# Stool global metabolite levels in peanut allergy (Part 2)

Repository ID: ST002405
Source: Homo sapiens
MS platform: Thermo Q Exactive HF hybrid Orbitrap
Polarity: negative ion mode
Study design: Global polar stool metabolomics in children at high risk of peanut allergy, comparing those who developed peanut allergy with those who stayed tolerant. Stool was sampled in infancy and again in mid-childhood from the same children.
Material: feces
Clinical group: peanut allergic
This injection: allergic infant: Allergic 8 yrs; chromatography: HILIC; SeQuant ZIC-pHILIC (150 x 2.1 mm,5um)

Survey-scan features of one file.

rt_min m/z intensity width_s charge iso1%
7.31 201.034 2.7e5 17 1 8
7.31 151.039 1.1e5 19 - -
7.31 213.113 1.1e5 58 - -
7.31 101.023 1.0e5 24 - -
7.31 89.039 8.5e4 12 - -
7.31 89.008 7.2e4 28 - -
7.31 136.034 6.2e4 7 - -
7.31 145.050 5.4e4 27 - -
7.31 176.071 5.4e4 43 - -
7.31 159.066 5.3e4 34 - -
7.31 197.056 4.9e4 39 - -
7.31 153.030 4.9e4 14 - -
7.33 214.121 7.2e4 43 - -
7.33 250.149 4.6e4 17 - -
7.35 115.076 8.6e4 11 - -
7.35 225.007 7.0e4 18 - -
7.35 194.068 5.2e4 21 - -
7.38 206.118 1.8e5 26 1 15
7.38 142.411 7.1e4 26 - -
7.40 172.007 6.6e4 12 - -
7.40 97.029 5.3e4 11 - -
7.40 158.094 4.2e4 10 - -
7.42 175.102 5.2e4 20 - -
7.42 227.049 4.7e4 20 - -
7.45 287.077 1.2e5 50 - -
7.45 337.151 1.0e5 34 - -
7.45 129.073 4.3e4 18 - -
7.48 136.407 1.5e5 31 3 29
7.48 90.970 1.0e5 13 - -
7.48 96.969 7.7e4 53 - -
7.48 244.119 6.8e4 23 - -
7.48 259.155 6.3e4 29 - -
7.50 161.081 1.0e5 26 - -
7.50 129.055 9.3e4 47 - -
7.50 172.007 6.5e4 6 - -
7.50 311.125 6.3e4 15 - -
7.50 114.935 4.6e4 33 - -
7.50 192.103 4.5e4 12 - -
7.53 198.088 1.2e5 16 - -
7.53 377.135 9.1e4 17 1 30
7.53 129.073 7.6e4 11 - -
7.53 183.102 7.4e4 41 - -
7.53 184.061 7.4e4 72 - -
7.53 350.136 5.6e4 23 - -
7.53 298.078 5.6e4 17 - -
7.53 389.172 5.5e4 16 - -
7.53 153.039 5.4e4 20 - -
7.53 297.135 5.3e4 19 - -
7.53 120.049 4.5e4 14 - -
7.55 146.965 2.3e5 12 - -
7.55 215.082 2.3e5 17 - -
7.55 150.411 1.9e5 42 3 22
7.55 411.239 1.3e5 29 1 31
7.55 261.084 1.3e5 11 - -
7.55 115.076 1.3e5 16 - -
7.55 453.249 1.2e5 42 - -
7.55 131.071 1.0e5 39 - -
7.55 204.108 9.7e4 35 - -
7.55 135.735 8.8e4 9 - -
7.55 267.124 8.0e4 20 - -
7.55 220.082 6.0e4 16 - -
7.55 159.066 5.7e4 12 - -
7.55 224.129 5.4e4 12 - -
7.55 177.022 5.0e4 18 - -
7.55 328.088 4.9e4 11 - -
7.55 367.212 4.7e4 13 - -
7.55 479.265 4.6e4 10 - -
7.55 425.255 4.5e4 12 - -
7.58 247.068 1.9e5 12 - -
7.58 205.115 1.6e5 36 2 25
7.58 140.035 6.8e4 17 - -
7.58 114.935 6.5e4 34 - -
7.58 477.183 6.1e4 12 - -
7.58 281.099 5.8e4 14 - -
7.58 143.083 5.7e4 14 - -
7.58 115.039 5.4e4 12 - -
7.58 88.039 5.4e4 27 - -
7.58 75.008 5.1e4 5 - -
7.58 248.041 4.7e4 10 - -
7.60 185.045 2.6e5 17 - -
7.60 122.567 1.9e5 14 - -
7.60 239.067 1.9e5 16 - -
7.60 173.045 1.4e5 17 - -
7.60 116.034 1.1e5 11 - -
7.60 140.082 1.0e5 12 - -
7.60 208.098 7.9e4 22 - -
7.60 292.194 7.3e4 19 - -
7.60 306.119 7.1e4 18 - -
7.60 385.223 6.5e4 17 - -
7.60 228.099 6.3e4 6 - -
7.60 142.087 6.3e4 8 - -
7.60 273.134 5.9e4 18 - -
7.60 183.102 5.9e4 51 - -
7.60 207.113 5.7e4 22 - -
7.60 429.249 5.6e4 48 - -
7.60 305.161 5.5e4 13 - -
7.60 134.065 5.4e4 37 - -
7.60 141.067 4.3e4 14 - -
7.60 226.622 4.3e4 49 - -
7.63 121.029 1.5e5 27 - -
7.63 157.050 1.4e5 19 - -
7.63 239.129 1.4e5 17 - -
7.63 677.287 1.2e5 36 - -
7.63 125.035 1.1e5 19 - -
7.63 185.075 7.7e4 16 - -
7.63 129.735 7.2e4 15 - -
7.63 130.439 7.0e4 14 - -
7.63 292.016 6.0e4 14 - -
7.63 155.034 5.9e4 22 - -
7.63 312.109 5.8e4 14 - -
7.63 117.018 5.6e4 15 - -
7.63 354.203 5.0e4 20 - -
7.63 221.093 4.7e4 9 - -
7.66 157.061 1.4e5 10 - -
7.66 244.082 1.2e5 20 - -
7.66 314.124 9.0e4 30 - -
7.66 196.072 9.0e4 16 - -
7.66 272.078 8.0e4 18 - -
7.66 300.182 7.2e4 14 - -
7.66 313.129 6.9e4 13 - -
7.66 171.139 6.5e4 39 - -
7.66 95.979 6.2e4 20 - -
7.66 170.045 6.1e4 10 - -
7.66 314.086 5.9e4 14 - -
7.66 340.089 5.8e4 10 - -
7.66 215.128 5.5e4 18 - -
7.66 409.223 5.2e4 27 - -
7.66 102.055 4.9e4 16 - -
7.66 473.187 4.7e4 16 - -
7.68 142.050 1.7e5 20 - -
7.68 392.099 1.4e5 15 1 14
7.68 96.969 1.2e5 37 - -
7.68 127.039 1.1e5 16 - -
7.68 131.084 1.1e5 18 - -
7.68 142.087 9.6e4 13 - -
7.68 128.009 8.7e4 15 - -
7.68 154.974 8.5e4 13 - -
7.68 198.077 8.2e4 13 - -
7.68 423.239 6.5e4 18 - -
7.68 135.044 6.2e4 49 - -
7.68 192.107 6.1e4 63 - -
7.68 233.129 4.8e4 16 - -
7.68 267.124 4.6e4 16 - -
7.68 227.067 4.5e4 26 - -
7.68 237.097 4.5e4 31 - -
7.68 303.157 4.2e4 15 - -
7.68 219.106 4.2e4 26 - -
7.71 287.150 2.0e5 26 - -
7.71 192.087 1.8e5 18 - -
7.71 143.107 1.7e5 55 - -
7.71 119.034 1.2e5 17 - -
7.71 116.034 9.4e4 6 - -
7.71 305.088 8.8e4 40 - -
7.71 208.052 8.3e4 15 - -
7.71 285.134 8.2e4 19 - -
7.71 156.079 7.6e4 13 - -
7.71 230.114 7.2e4 24 - -
7.71 155.083 6.9e4 22 - -
7.71 275.059 6.5e4 17 - -
7.71 263.067 6.1e4 10 - -
7.71 106.040 5.6e4 15 - -
7.71 141.079 4.6e4 37 - -
7.71 454.252 4.4e4 13 - -
7.71 212.017 4.2e4 12 - -
7.74 157.123 1.5e5 84 - -
7.74 135.030 1.1e5 7 - -
7.74 361.140 9.5e4 17 - -
7.74 196.061 8.8e4 15 - -
7.74 165.050 8.8e4 16 - -
7.74 202.046 8.2e4 12 - -
7.74 362.100 8.2e4 13 - -
7.74 145.079 7.8e4 19 - -
7.74 221.030 7.6e4 15 - -
7.74 136.063 7.6e4 13 - -
7.74 199.061 7.5e4 16 - -
7.74 287.104 7.3e4 13 - -
7.74 121.059 7.2e4 24 - -
7.74 190.017 7.1e4 17 - -
7.74 313.166 6.9e4 36 - -
7.74 160.097 6.6e4 12 - -
7.74 217.115 6.5e4 12 - -
7.74 157.086 6.5e4 59 - -
7.74 180.044 6.2e4 15 - -
7.74 217.010 5.9e4 10 - -
7.74 320.187 5.8e4 17 - -
7.74 242.023 5.4e4 18 - -
7.74 233.154 5.0e4 20 - -
7.74 218.046 5.0e4 15 - -
7.74 360.120 4.5e4 8 - -
7.74 231.087 4.4e4 18 - -
7.74 150.017 4.3e4 12 - -
7.76 228.028 2.7e5 23 - -
7.76 226.121 2.1e5 26 - -
7.76 143.071 1.8e5 23 - -
7.76 335.088 1.6e5 12 - -
7.76 213.088 1.3e5 21 - -
7.76 270.098 1.1e5 21 - -
7.76 199.072 1.0e5 24 - -
7.76 285.109 9.1e4 24 - -
7.76 180.066 8.8e4 17 - -
7.76 151.026 8.6e4 8 - -
7.76 135.073 8.3e4 15 - -
7.76 186.077 8.1e4 35 - -
7.76 174.985 7.7e4 24 - -
7.76 100.554 7.5e4 29 - -
7.76 87.008 7.0e4 45 - -
7.76 197.068 6.6e4 10 - -
7.76 346.104 6.4e4 15 - -
7.76 177.102 5.3e4 8 - -
7.76 212.123 5.2e4 15 - -
7.76 129.091 5.2e4 15 - -
7.76 180.077 5.1e4 5 - -
7.76 139.039 4.7e4 15 - -
7.76 154.975 4.5e4 12 - -
7.76 121.040 4.4e4 5 - -
7.79 218.103 2.6e5 27 - -
7.79 230.067 2.3e5 17 - -
7.79 135.066 2.3e5 15 - -
7.79 159.029 1.6e5 17 - -
7.79 413.099 1.5e5 15 - -
7.79 191.001 1.1e5 20 - -
7.79 268.077 1.0e5 22 - -
7.79 137.024 9.2e4 17 - -
7.79 134.048 9.1e4 13 - -
7.79 172.097 7.5e4 18 - -
7.79 119.034 7.1e4 9 - -
7.79 277.050 7.0e4 29 - -
7.79 221.057 6.2e4 12 - -
7.79 259.119 6.0e4 22 - -
7.79 279.124 5.9e4 21 - -
7.79 266.089 5.3e4 24 - -
7.79 145.050 5.1e4 36 - -
7.79 123.901 4.9e4 16 - -
7.79 253.131 4.5e4 10 - -
7.79 391.103 4.2e4 10 - -
7.82 103.039 1.2e5 15 - -
7.82 100.553 7.6e4 32 - -
7.82 85.029 7.3e4 12 - -
7.82 164.085 6.3e4 15 - -
7.82 329.210 5.2e4 13 - -
7.82 261.109 4.9e4 17 - -
7.85 205.994 1.7e5 24 1 15
7.85 259.082 6.3e4 12 - -
7.85 152.034 6.2e4 5 - -
7.85 150.745 6.1e4 8 - -
7.85 211.115 5.4e4 45 - -
7.85 215.103 5.2e4 8 - -
7.85 227.056 5.2e4 43 - -
7.85 201.040 5.2e4 41 - -
7.85 76.969 4.8e4 40 - -
7.85 261.134 4.2e4 17 - -
7.88 283.068 1.4e5 19 - -
7.88 135.030 1.1e5 13 - -
7.88 173.093 1.1e5 8 - -
7.88 169.061 8.0e4 16 - -
7.88 297.109 5.4e4 31 - -
7.88 184.097 4.8e4 18 - -
7.88 149.045 4.2e4 16 - -
7.91 269.067 2.6e5 16 1 15
7.91 425.178 1.3e5 19 - -
7.91 115.076 1.2e5 28 - -
7.91 313.141 5.1e4 13 - -
7.91 174.077 4.2e4 16 - -
7.93 185.056 1.1e5 21 - -
7.93 165.030 1.0e5 13 - -
7.93 131.034 5.2e4 17 - -
7.93 140.407 4.5e4 34 - -
7.96 193.071 1.6e5 21 - -
7.96 204.030 1.1e5 21 - -
7.96 101.023 8.2e4 30 - -
7.96 80.011 6.8e4 40 - -
7.96 96.976 5.5e4 14 - -
7.96 171.077 4.7e4 19 - -
7.96 254.067 4.3e4 9 - -
7.98 351.083 2.7e5 15 1 16
7.98 157.061 1.2e5 20 - -
7.98 233.012 1.1e5 19 - -
7.98 136.039 8.1e4 11 - -
7.98 92.021 5.6e4 49 - -
7.98 409.125 5.6e4 17 - -
7.98 123.901 5.5e4 18 - -
7.98 247.082 4.7e4 27 - -
8.01 187.072 2.2e5 16 - -
8.01 94.029 2.0e5 20 - -
8.01 189.040 1.7e5 37 - -
8.01 173.093 1.6e5 11 - -
8.01 116.927 1.3e5 13 - -
8.01 90.970 8.8e4 64 - -
8.01 114.055 6.8e4 14 - -
8.01 276.073 4.6e4 9 - -
8.03 152.035 2.6e5 14 - -
8.03 125.035 8.2e4 32 - -
8.03 182.046 7.6e4 17 - -
8.03 279.109 7.5e4 20 - -
8.03 277.093 6.6e4 30 - -
8.03 129.055 5.9e4 10 - -
8.03 184.110 5.5e4 27 - -
8.03 131.070 5.3e4 23 - -
8.03 353.197 5.0e4 10 - -
8.03 321.109 4.8e4 11 - -
8.03 493.292 4.7e4 19 - -
8.03 98.024 4.6e4 43 - -
8.03 212.056 4.3e4 23 - -
8.05 219.051 1.1e5 34 - -
8.05 116.071 1.0e5 46 - -
8.05 122.065 7.8e4 33 - -
8.05 174.040 6.6e4 22 - -
8.05 136.040 6.1e4 11 - -
8.05 127.735 5.9e4 10 - -
8.05 212.105 5.7e4 16 - -
8.05 289.166 4.4e4 14 - -
8.05 243.099 4.4e4 29 - -
8.08 162.018 7.7e4 14 - -
8.08 85.028 6.7e4 29 - -
8.08 151.083 5.6e4 16 - -
8.08 143.998 5.4e4 15 - -
8.08 95.979 5.4e4 29 - -
8.08 183.033 5.3e4 16 - -
8.10 165.076 6.6e4 17 - -
8.10 114.049 6.4e4 22 - -
8.10 192.033 6.2e4 13 - -
8.10 264.088 6.1e4 17 - -
8.10 158.027 6.0e4 8 - -
8.10 100.039 5.8e4 5 - -
8.10 229.155 4.9e4 17 - -
8.10 127.039 4.3e4 26 - -
8.12 130.060 2.7e5 7 - -
8.12 229.108 2.7e5 18 1 14
8.12 203.056 1.6e5 18 - -
8.12 295.166 1.0e5 17 - -
8.12 274.093 8.8e4 20 - -
8.12 270.110 7.6e4 28 - -
8.12 290.088 5.3e4 16 - -
8.12 190.071 4.8e4 23 - -
8.12 281.103 4.8e4 16 - -
8.12 200.105 4.5e4 20 - -
8.12 241.083 4.2e4 25 - -
8.15 335.062 2.4e5 31 - -
8.15 177.040 2.2e5 15 - -
8.15 121.029 1.3e5 19 - -
8.15 423.162 1.3e5 17 - -
8.15 211.072 1.2e5 17 - -
8.15 276.099 1.1e5 16 - -
8.15 146.549 1.0e5 17 - -
8.15 176.002 9.3e4 14 - -
8.15 204.051 8.5e4 20 - -
8.15 135.044 7.6e4 15 - -
8.15 129.055 6.7e4 10 - -
8.15 286.093 5.9e4 22 - -
8.15 113.024 5.6e4 25 - -
8.15 381.192 4.9e4 15 - -
8.15 143.034 4.6e4 14 - -
8.15 117.055 4.6e4 8 - -
8.15 190.092 4.2e4 11 - -
8.17 197.045 6.3e4 17 - -
8.17 267.099 4.4e4 22 - -
8.19 138.019 2.6e5 14 - -
8.19 181.050 1.4e5 19 - -
8.19 193.017 9.9e4 17 - -
8.19 299.125 8.9e4 28 - -
8.19 275.077 8.8e4 21 - -
8.19 218.067 6.5e4 22 - -
8.19 228.099 6.1e4 33 - -
8.19 238.072 5.7e4 19 - -
8.22 122.065 1.1e5 24 - -
8.22 176.056 1.0e5 19 - -
8.22 93.045 6.7e4 10 - -
8.24 230.103 2.1e5 42 - -
8.24 259.072 1.4e5 19 - -
8.24 128.035 7.4e4 11 - -
8.24 171.139 7.1e4 25 - -
8.24 145.050 5.0e4 19 - -
8.27 148.075 1.3e5 13 - -
8.27 121.029 9.2e4 11 - -
8.27 145.049 4.4e4 19 - -
8.27 103.998 4.4e4 38 - -
8.29 293.114 9.0e4 22 - -
8.29 225.064 9.0e4 18 - -
8.29 171.102 6.3e4 41 - -
8.29 135.045 5.6e4 23 - -
8.29 172.109 5.1e4 17 - -
8.29 167.034 5.0e4 13 - -
8.29 295.093 4.8e4 17 - -
8.29 203.134 4.4e4 15 - -
8.32 175.061 2.4e5 13 - -
8.32 100.039 2.0e5 62 - -
8.32 260.078 1.8e5 22 1 12
8.32 229.071 1.7e5 20 - -
8.32 245.067 1.6e5 25 - -
8.32 345.134 1.1e5 15 1 18
8.32 132.045 9.7e4 15 - -
8.32 148.011 8.5e4 9 - -
8.32 189.087 7.0e4 8 - -
8.32 287.071 6.8e4 13 - -
8.32 307.084 5.2e4 18 - -
8.32 169.017 5.2e4 15 - -
8.32 347.098 4.3e4 17 - -
8.32 241.072 4.3e4 23 - -
8.32 74.990 4.3e4 32 - -
8.32 176.094 4.1e4 26 - -
